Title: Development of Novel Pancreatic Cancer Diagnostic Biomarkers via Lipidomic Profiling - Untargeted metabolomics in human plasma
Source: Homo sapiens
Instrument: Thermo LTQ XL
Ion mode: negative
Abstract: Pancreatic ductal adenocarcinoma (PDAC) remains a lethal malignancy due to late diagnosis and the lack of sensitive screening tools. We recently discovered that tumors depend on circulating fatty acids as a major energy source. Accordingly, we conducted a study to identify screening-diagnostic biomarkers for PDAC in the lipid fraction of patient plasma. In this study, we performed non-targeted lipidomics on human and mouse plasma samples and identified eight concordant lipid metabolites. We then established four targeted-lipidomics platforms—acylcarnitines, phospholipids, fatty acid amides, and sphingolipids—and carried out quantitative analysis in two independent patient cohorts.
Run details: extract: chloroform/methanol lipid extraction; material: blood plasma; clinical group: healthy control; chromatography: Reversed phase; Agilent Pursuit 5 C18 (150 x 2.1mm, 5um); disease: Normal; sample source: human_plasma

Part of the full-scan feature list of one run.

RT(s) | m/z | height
345 | 157.011 | 3.2e4
345 | 129.975 | 2.5e4
345 | 293.174 | 2.1e4
346 | 115.160 | 1.5e4
348 | 102.957 | 4.2e4
349 | 112.985 | 7.1e5
349 | 863.561 | 2.7e4
354 | 170.943 | 1.3e4
355 | 248.959 | 2.8e5
355 | 180.972 | 2.0e5
355 | 316.946 | 1.4e5
355 | 384.933 | 5.7e4
355 | 238.930 | 3.3e4
355 | 306.918 | 2.2e4
355 | 452.921 | 1.9e4
356 | 729.610 | 4.4e4
358 | 709.642 | 1.8e4
360 | 719.530 | 1.9e5
361 | 787.516 | 2.6e4
361 | 218.971 | 1.9e4
364 | 653.580 | 3.3e4
367 | 813.533 | 1.9e4
367 | 745.546 | 1.8e5
372 | 554.476 | 2.2e4
373 | 118.992 | 1.3e4
374 | 139.006 | 9.5e3
375 | 384.933 | 1.3e4
376 | 248.959 | 1.3e5
376 | 316.946 | 4.8e4
376 | 102.957 | 1.6e4
379 | 580.491 | 1.8e4
381 | 733.545 | 6.7e4
382 | 774.524 | 3.7e4
386 | 800.539 | 3.6e4
386 | 744.559 | 1.9e4
387 | 192.972 | 9.8e3
388 | 172.966 | 1.8e4
389 | 850.555 | 1.1e4
391 | 824.539 | 7.8e4
391 | 128.974 | 2.6e4
394 | 250.144 | 1.1e4
394 | 139.007 | 7.2e3
397 | 826.555 | 5.4e4
397 | 801.544 | 1.0e4
402 | 737.534 | 4.9e3
403 | 747.562 | 2.0e5
403 | 118.992 | 9.1e3
404 | 815.549 | 6.0e3
409 | 850.556 | 5.6e4
411 | 762.503 | 1.5e4
411 | 513.348 | 1.2e4
412 | 773.577 | 1.3e4
412 | 206.988 | 5.9e3
413 | 776.540 | 1.5e4
417 | 826.556 | 7.9e4
417 | 582.507 | 1.9e4
421 | 852.570 | 5.6e3
423 | 102.975 | 6.0e4
424 | 128.975 | 5.1e4
428 | 802.555 | 8.6e4
433 | 746.509 | 1.0e4
433 | 145.758 | 5.3e3
435 | 828.571 | 5.1e4
438 | 343.993 | 9.1e3
439 | 852.571 | 1.9e4
439 | 810.561 | 1.1e4
444 | 722.508 | 3.9e5
444 | 469.322 | 9.9e4
444 | 764.519 | 4.8e4
444 | 772.525 | 2.7e4
446 | 112.985 | 2.0e6
450 | 112.985 | 2.6e6
450 | 748.524 | 3.8e5
450 | 140.994 | 1.7e5
450 | 495.321 | 1.5e5
450 | 180.972 | 8.2e4
451 | 698.508 | 2.1e5
451 | 581.523 | 4.2e4
451 | 248.959 | 2.7e4
451 | 154.974 | 1.6e5
451 | 157.011 | 4.0e4
451 | 724.525 | 2.8e4
451 | 343.993 | 2.3e4
452 | 128.974 | 5.7e4
452 | 786.561 | 2.7e4
453 | 110.984 | 6.6e4
453 | 102.975 | 3.8e4
453 | 218.971 | 2.6e4
454 | 812.577 | 2.3e4
456 | 816.570 | 1.2e4
458 | 775.592 | 5.0e4
458 | 838.592 | 1.1e4
461 | 778.556 | 1.7e4
463 | 878.587 | 1.9e4
469 | 804.572 | 9.6e4
473 | 145.734 | 5.3e3
477 | 854.588 | 5.6e4
478 | 766.536 | 1.4e4
480 | 158.978 | 6.0e3
480 | 343.993 | 5.7e3
482 | 250.144 | 9.3e3
486 | 102.975 | 3.7e4
490 | 742.535 | 6.5e3
491 | 830.586 | 8.9e4
494 | 774.539 | 9.8e3
499 | 192.972 | 7.5e3
500 | 180.972 | 6.4e4
500 | 788.576 | 1.4e4
501 | 248.959 | 5.5e4
501 | 316.946 | 1.7e4
501 | 157.011 | 1.1e4
504 | 750.540 | 4.5e4
511 | 856.602 | 5.3e4
515 | 790.593 | 1.0e4
518 | 158.978 | 2.9e4
518 | 157.011 | 1.6e4
518 | 118.992 | 1.1e4
520 | 726.540 | 4.0e4
522 | 248.959 | 9.5e4
522 | 384.933 | 9.8e3
523 | 112.985 | 4.7e5
523 | 180.972 | 9.9e4
523 | 316.946 | 4.0e4
523 | 102.957 | 1.3e4
524 | 343.993 | 1.4e4
524 | 840.607 | 1.3e4
530 | 218.971 | 1.9e4
531 | 803.624 | 6.2e4
531 | 172.966 | 1.7e4
531 | 871.610 | 1.0e4
531 | 162.982 | 1.4e4
531 | 118.992 | 1.2e4
535 | 829.639 | 2.8e4
537 | 806.587 | 1.0e4
541 | 832.602 | 5.1e4
546 | 232.987 | 6.7e3
547 | 102.975 | 1.0e4
547 | 250.144 | 8.5e3
551 | 855.655 | 4.5e4
554 | 638.569 | 1.9e4
564 | 306.918 | 9.7e3
568 | 452.920 | 1.1e4
569 | 664.585 | 1.5e4
569 | 858.619 | 1.4e4
574 | 690.600 | 1.5e4
574 | 172.966 | 1.1e4
575 | 817.638 | 2.7e4
582 | 343.993 | 1.3e4
582 | 249.962 | 8.7e3
582 | 452.920 | 1.2e4
583 | 828.652 | 1.1e4
587 | 139.006 | 1.1e4
591 | 843.655 | 3.8e4
599 | 157.011 | 2.7e4
599 | 172.966 | 1.2e4
606 | 316.946 | 1.3e5
606 | 384.933 | 5.3e4
606 | 102.957 | 3.2e4
606 | 174.955 | 2.0e4
606 | 452.920 | 1.9e4
606 | 113.989 | 1.7e4
606 | 306.918 | 1.5e4
608 | 248.959 | 2.5e5
609 | 112.985 | 7.4e5
609 | 180.972 | 1.9e5
609 | 129.975 | 1.9e4
609 | 170.944 | 1.1e4
610 | 238.931 | 2.0e4
621 | 110.984 | 4.3e4
622 | 831.654 | 5.3e4
625 | 857.670 | 6.5e4
630 | 118.992 | 9.6e3
637 | 162.982 | 1.3e4
638 | 172.966 | 1.3e4
638 | 925.658 | 1.1e4
638 | 343.993 | 1.1e4
643 | 139.006 | 9.6e3
652 | 666.600 | 4.6e4
655 | 692.615 | 3.5e4
666 | 170.944 | 1.2e4
668 | 306.918 | 2.0e4
669 | 384.933 | 6.9e4
669 | 452.920 | 2.9e4
669 | 129.975 | 2.1e4
669 | 249.963 | 1.5e4
669 | 242.942 | 1.5e4
674 | 692.616 | 3.2e4
682 | 845.670 | 5.7e4
682 | 913.658 | 1.2e4
682 | 172.966 | 1.1e4
693 | 157.011 | 2.2e4
693 | 856.683 | 2.0e4
716 | 316.946 | 2.2e5
716 | 680.616 | 4.1e4
718 | 102.957 | 4.6e4
718 | 306.918 | 2.8e4
718 | 170.944 | 1.5e4
726 | 238.931 | 3.7e4
726 | 242.943 | 1.9e4
727 | 249.963 | 1.7e4
